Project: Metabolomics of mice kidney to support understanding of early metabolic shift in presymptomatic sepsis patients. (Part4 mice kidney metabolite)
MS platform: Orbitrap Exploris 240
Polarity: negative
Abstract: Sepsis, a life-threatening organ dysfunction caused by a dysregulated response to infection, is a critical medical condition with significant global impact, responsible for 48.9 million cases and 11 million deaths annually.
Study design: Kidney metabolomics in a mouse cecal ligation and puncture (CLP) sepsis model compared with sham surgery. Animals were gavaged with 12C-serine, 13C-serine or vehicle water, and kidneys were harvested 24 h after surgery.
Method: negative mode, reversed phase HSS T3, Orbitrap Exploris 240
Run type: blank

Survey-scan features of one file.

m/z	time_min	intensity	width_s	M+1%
160.893	14.05	3.2e4	23	-
321.872	14.05	2.8e4	5	-
217.872	14.05	2.7e4	11	-
230.905	14.06	4.5e4	5	-
342.825	14.06	4.1e4	52	-
793.690	14.06	3.3e4	20	-
193.840	14.06	3.3e4	13	-
624.804	14.06	3.2e4	5	-
148.939	14.06	2.7e4	6	-
191.937	14.06	2.6e4	5	-
304.908	14.07	5.6e4	18	-
604.792	14.07	4.0e4	26	-
130.984	14.07	3.7e4	22	-
306.908	14.07	2.7e4	14	-
216.870	14.08	3.2e4	35	-
231.939	14.08	2.7e4	5	-
573.788	14.09	5.4e4	80	-
554.719	14.09	2.7e4	10	-
243.809	14.09	2.5e4	5	-
218.861	14.09	2.5e4	3	-
237.824	14.10	4.7e4	20	-
657.716	14.10	4.3e4	13	-
251.915	14.10	3.6e4	35	-
654.806	14.10	3.1e4	11	-
170.833	14.10	3.1e4	11	-
260.872	14.10	2.7e4	7	-
132.960	14.10	2.3e4	8	-
349.865	14.11	3.6e4	7	-
468.817	14.11	3.5e4	11	-
136.905	14.11	3.4e4	15	-
164.836	14.11	3.0e4	18	-
666.841	14.11	2.3e4	8	-
175.962	14.12	6.5e4	18	-
583.811	14.12	3.2e4	12	-
187.889	14.12	3.0e4	4	-
232.840	14.13	3.8e4	22	-
187.098	14.13	3.3e4	7	-
417.848	14.13	2.6e4	13	-
290.937	14.13	2.5e4	5	-
100.937	14.15	6.7e4	12	-
462.878	14.15	5.4e4	10	-
688.752	14.15	4.5e4	12	-
398.887	14.15	4.1e4	35	-
686.751	14.15	3.3e4	18	-
251.938	14.15	3.2e4	31	-
178.949	14.15	2.3e4	14	-
203.074	14.16	3.3e4	28	-
436.132	14.16	3.2e4	5	-
257.920	14.17	3.7e4	16	-
678.795	14.17	3.5e4	7	-
142.925	14.17	3.0e4	9	-
212.882	14.17	2.8e4	11	-
141.913	14.18	4.6e4	41	-
494.814	14.18	2.6e4	5	-
622.760	14.19	3.6e4	7	-
297.827	14.19	3.5e4	51	-
650.868	14.19	3.3e4	8	-
175.962	14.20	5.5e4	8	-
186.853	14.20	4.8e4	84	-
220.814	14.20	4.4e4	45	-
319.889	14.20	3.8e4	5	-
290.890	14.20	3.8e4	5	-
117.913	14.20	3.5e4	22	-
195.874	14.20	3.0e4	5	-
526.810	14.20	2.5e4	3	-
174.961	14.20	2.4e4	7	-
146.884	14.21	3.3e4	17	-
219.845	14.21	3.2e4	11	-
147.935	14.21	2.8e4	9	-
227.901	14.22	3.2e4	12	-
462.805	14.23	4.5e4	16	-
426.829	14.23	4.4e4	22	-
242.914	14.23	2.7e4	6	-
367.877	14.24	3.3e4	5	-
519.778	14.24	2.9e4	7	-
349.860	14.25	3.9e4	6	-
195.811	14.25	3.7e4	12	-
384.874	14.25	3.6e4	14	-
462.877	14.27	4.7e4	5	-
262.858	14.27	4.1e4	75	-
167.924	14.27	3.0e4	11	-
313.837	14.28	7.4e4	11	-
202.857	14.28	5.7e4	9	-
144.910	14.28	5.5e4	20	-
100.929	14.28	5.2e4	16	-
311.843	14.28	4.7e4	36	-
287.835	14.28	4.6e4	13	-
303.812	14.28	4.5e4	5	-
215.846	14.28	3.9e4	27	-
260.872	14.28	3.6e4	5	-
181.862	14.28	3.5e4	11	-
157.968	14.28	3.5e4	24	-
518.831	14.28	2.3e4	4	-
218.817	14.29	4.4e4	9	-
306.924	14.29	4.2e4	5	-
254.891	14.29	4.0e4	11	-
393.894	14.29	3.8e4	28	-
657.717	14.29	3.2e4	7	-
336.879	14.29	2.8e4	7	-
236.920	14.29	2.6e4	5	-
162.934	14.30	4.6e4	38	-
489.827	14.30	3.8e4	18	-
305.860	14.30	3.2e4	8	-
193.839	14.30	2.4e4	5	-
411.880	14.31	3.9e4	24	-
230.862	14.31	3.4e4	4	-
530.805	14.31	3.2e4	5	-
334.907	14.31	2.8e4	5	-
199.805	14.31	2.3e4	4	-
342.825	14.32	3.9e4	12	-
292.883	14.32	3.8e4	11	-
325.906	14.32	2.9e4	27	-
618.790	14.32	2.9e4	5	-
319.890	14.32	2.9e4	3	-
248.922	14.32	2.8e4	7	-
136.863	14.33	3.5e4	8	-
437.814	14.33	3.2e4	4	-
478.777	14.33	3.1e4	12	-
524.775	14.33	2.8e4	5	-
367.877	14.33	2.5e4	3	-
178.911	14.34	4.7e4	32	-
610.810	14.34	4.3e4	27	-
136.984	14.34	3.7e4	22	-
188.888	14.34	3.0e4	11	-
629.852	14.34	2.8e4	4	-
155.866	14.35	3.5e4	12	-
330.899	14.36	4.3e4	56	-
102.957	14.36	3.4e4	36	-
159.869	14.38	4.1e4	8	-
265.148	14.38	3.9e4	9	-
605.756	14.38	3.0e4	4	-
276.896	14.38	2.9e4	4	-
227.901	14.38	2.9e4	8	-
142.925	14.38	2.7e4	5	-
100.936	14.39	1.0e5	2	-
672.780	14.39	3.9e4	7	-
455.786	14.39	3.7e4	11	-
503.155	14.39	3.5e4	4	-
184.890	14.39	3.5e4	7	-
156.895	14.39	3.1e4	3	-
129.940	14.39	3.0e4	9	-
155.907	14.39	2.7e4	7	-
280.898	14.40	4.5e4	68	-
297.925	14.40	3.4e4	9	-
187.098	14.40	3.0e4	9	-
793.690	14.40	2.9e4	4	-
456.132	14.41	7.1e4	12	-
461.216	14.41	4.7e4	11	-
473.190	14.41	4.3e4	12	-
463.891	14.41	3.9e4	20	-
676.797	14.41	3.6e4	9	-
688.752	14.41	3.6e4	3	-
392.868	14.41	3.5e4	8	-
146.884	14.41	3.1e4	7	-
98.907	14.41	2.7e4	8	-
487.170	14.42	4.9e4	14	-
197.902	14.42	4.3e4	5	-
587.125	14.42	2.9e4	5	-
353.855	14.42	2.4e4	7	-
433.872	14.43	4.9e4	14	-
583.811	14.43	3.6e4	11	-
445.239	14.43	3.5e4	7	-
484.213	14.43	3.3e4	5	-
542.179	14.43	2.8e4	10	-
428.187	14.44	9.7e4	12	35
498.139	14.44	7.5e4	11	-
480.180	14.44	7.3e4	12	-
551.102	14.44	7.0e4	6	-
100.929	14.44	6.8e4	19	-
650.459	14.44	5.5e4	5	-
195.855	14.44	3.6e4	28	-
173.962	14.44	3.3e4	10	-
410.198	14.45	9.2e4	11	-
633.166	14.45	5.7e4	11	-
452.181	14.45	5.2e4	10	-
712.458	14.45	5.1e4	9	-
471.837	14.45	4.4e4	18	-
290.890	14.45	4.3e4	11	-
580.105	14.45	4.2e4	12	-
185.911	14.45	3.8e4	51	-
168.989	14.45	2.9e4	8	-
173.955	14.45	2.8e4	7	-
450.184	14.46	1.1e5	12	-
300.920	14.46	7.4e4	35	-
466.161	14.46	6.9e4	13	-
440.155	14.46	4.8e4	13	-
287.835	14.46	3.4e4	5	-
538.186	14.46	3.3e4	4	-
110.976	14.46	3.3e4	20	-
454.135	14.47	1.1e5	11	-
355.158	14.47	7.3e4	22	-
173.910	14.47	6.8e4	50	-
470.198	14.47	5.6e4	11	-
423.175	14.47	3.7e4	16	-
482.811	14.47	3.7e4	26	-
160.893	14.47	3.2e4	6	-
437.814	14.47	3.0e4	9	-
136.905	14.47	3.0e4	11	-
446.103	14.48	4.7e4	17	-
141.936	14.48	4.1e4	14	-
342.825	14.48	3.5e4	4	-
236.920	14.48	2.7e4	5	-
444.106	14.50	6.6e4	14	-
175.962	14.50	6.0e4	15	-
427.168	14.50	4.8e4	13	-
369.877	14.50	4.5e4	81	-
251.915	14.50	4.0e4	19	-
215.973	14.50	3.4e4	24	-
210.884	14.50	3.2e4	16	-
181.907	14.50	2.8e4	7	-
260.872	14.50	2.7e4	6	-
175.910	14.51	4.5e4	29	-
130.984	14.51	4.2e4	28	-
470.838	14.51	4.0e4	24	-
186.934	14.51	3.9e4	12	-
657.717	14.51	3.2e4	10	-
417.848	14.51	3.2e4	14	-
244.848	14.51	2.7e4	6	-
147.935	14.51	2.6e4	6	-
304.908	14.52	5.7e4	13	-
231.870	14.52	3.3e4	5	-
411.880	14.52	3.3e4	9	-
654.806	14.52	3.0e4	11	-
231.939	14.52	2.9e4	9	-
203.074	14.52	2.6e4	7	-
100.938	14.53	4.8e4	10	-
489.827	14.53	3.6e4	13	-
164.836	14.53	3.5e4	18	-
747.690	14.53	2.8e4	7	-
155.866	14.53	2.8e4	7	-
191.946	14.54	3.9e4	21	-
83.952	14.54	3.7e4	34	-
265.148	14.55	2.8e4	5	-
246.908	14.55	2.7e4	4	-
244.884	14.56	4.1e4	33	-
219.846	14.56	3.7e4	5	-
488.779	14.56	3.4e4	7	-
598.854	14.57	4.4e4	16	-
463.891	14.57	3.9e4	17	-
604.792	14.57	3.6e4	3	-
239.870	14.57	3.0e4	14	-
251.938	14.57	3.0e4	8	-
538.801	14.57	2.8e4	8	-
178.949	14.57	2.6e4	5	-
254.891	14.58	3.2e4	7	-
624.754	14.59	4.2e4	14	-
130.940	14.59	3.9e4	21	-
227.901	14.59	3.7e4	10	-
650.868	14.59	3.6e4	15	-
230.905	14.59	3.1e4	12	-
433.872	14.59	2.9e4	3	-
187.098	14.59	2.7e4	5	-
462.805	14.61	3.9e4	17	-
153.900	14.61	3.5e4	21	-
195.855	14.61	3.4e4	20	-
525.772	14.61	3.0e4	25	-
588.821	14.61	2.7e4	4	-
136.863	14.62	3.6e4	9	-
98.907	14.62	3.1e4	7	-
248.805	14.63	3.8e4	33	-
344.864	14.63	3.6e4	4	-
271.893	14.63	3.2e4	7	-
676.797	14.64	4.2e4	11	-
187.889	14.64	3.3e4	22	-
188.888	14.64	3.2e4	10	-
588.898	14.64	3.2e4	12	-
498.850	14.64	2.7e4	7	-
583.810	14.65	3.9e4	7	-
144.910	14.65	3.5e4	7	-
712.838	14.65	3.5e4	7	-
518.831	14.65	3.1e4	7	-
325.906	14.66	2.8e4	11	-
186.934	14.66	2.7e4	5	-
618.790	14.66	2.6e4	5	-
257.920	14.66	2.4e4	3	-
292.883	14.67	4.3e4	15	-
349.866	14.67	3.7e4	5	-
686.751	14.67	3.7e4	14	-
172.909	14.68	4.1e4	12	-
191.932	14.68	3.4e4	7	-
287.835	14.68	3.4e4	14	-
793.690	14.68	3.3e4	5	-
220.896	14.68	2.5e4	5	-
171.879	14.69	3.5e4	20	-
280.869	14.69	3.3e4	12	-
478.776	14.69	3.1e4	6	-
778.710	14.69	2.7e4	5	-
493.819	14.69	2.6e4	3	-
124.891	14.70	4.6e4	16	-
657.749	14.70	3.9e4	14	-
306.924	14.70	3.5e4	9	-
173.963	14.70	3.4e4	5	-
544.819	14.71	3.4e4	9	-
468.816	14.71	2.9e4	8	-
594.838	14.71	2.9e4	5	-
747.691	14.71	2.8e4	7	-
523.812	14.71	2.5e4	5	-
209.928	14.71	2.2e4	4	-
100.937	14.73	9.1e4	6	-
340.203	14.73	2.8e4	7	-
411.881	14.74	3.3e4	9	-
290.890	14.74	2.8e4	5	-
353.856	14.74	2.6e4	6	-
263.866	14.75	4.3e4	31	-
393.894	14.75	3.8e4	16	-
297.925	14.75	2.7e4	9	-
509.797	14.75	2.7e4	7	-
294.879	14.75	2.4e4	3	-
248.805	14.76	4.3e4	7	-
257.919	14.76	3.3e4	4	-
178.961	14.76	3.0e4	9	-
334.907	14.76	2.8e4	8	-
100.938	14.77	5.3e4	8	-
242.839	14.77	3.4e4	14	-
218.861	14.77	2.5e4	4	-
141.936	14.77	2.4e4	5	-
688.751	14.78	3.1e4	13	-
417.848	14.78	2.9e4	6	-
436.132	14.79	4.3e4	37	-
605.757	14.80	4.0e4	5	-
83.952	14.80	3.6e4	14	-
304.908	14.81	4.5e4	10	-
270.971	14.81	3.4e4	7	-
191.937	14.81	3.2e4	13	-
793.692	14.81	3.1e4	5	-
303.812	14.81	2.9e4	9	-
462.878	14.82	5.5e4	11	-
384.874	14.82	3.8e4	3	-
155.866	14.82	3.4e4	8	-
266.896	14.82	2.6e4	5	-
159.869	14.84	4.1e4	27	-
166.994	14.84	3.4e4	6	-
84.939	14.84	2.7e4	5	-
236.920	14.85	2.8e4	9	-
149.004	14.86	2.4e4	5	-
588.898	14.86	2.3e4	7	-
181.907	14.87	3.3e4	5	-
306.925	14.87	3.3e4	5	-
141.936	14.87	3.0e4	7	-
130.984	14.87	2.8e4	7	-
193.840	14.87	2.7e4	10	-
262.858	14.88	3.8e4	17	-
292.869	14.88	2.7e4	5	-
256.868	14.89	3.5e4	20	-
321.872	14.89	2.3e4	11	-
525.771	14.90	3.2e4	5	-
678.794	14.90	3.1e4	9	-
344.864	14.90	2.9e4	11	-
497.813	14.90	2.7e4	9	-
218.860	14.90	2.6e4	3	-
178.949	14.95	2.9e4	9	-
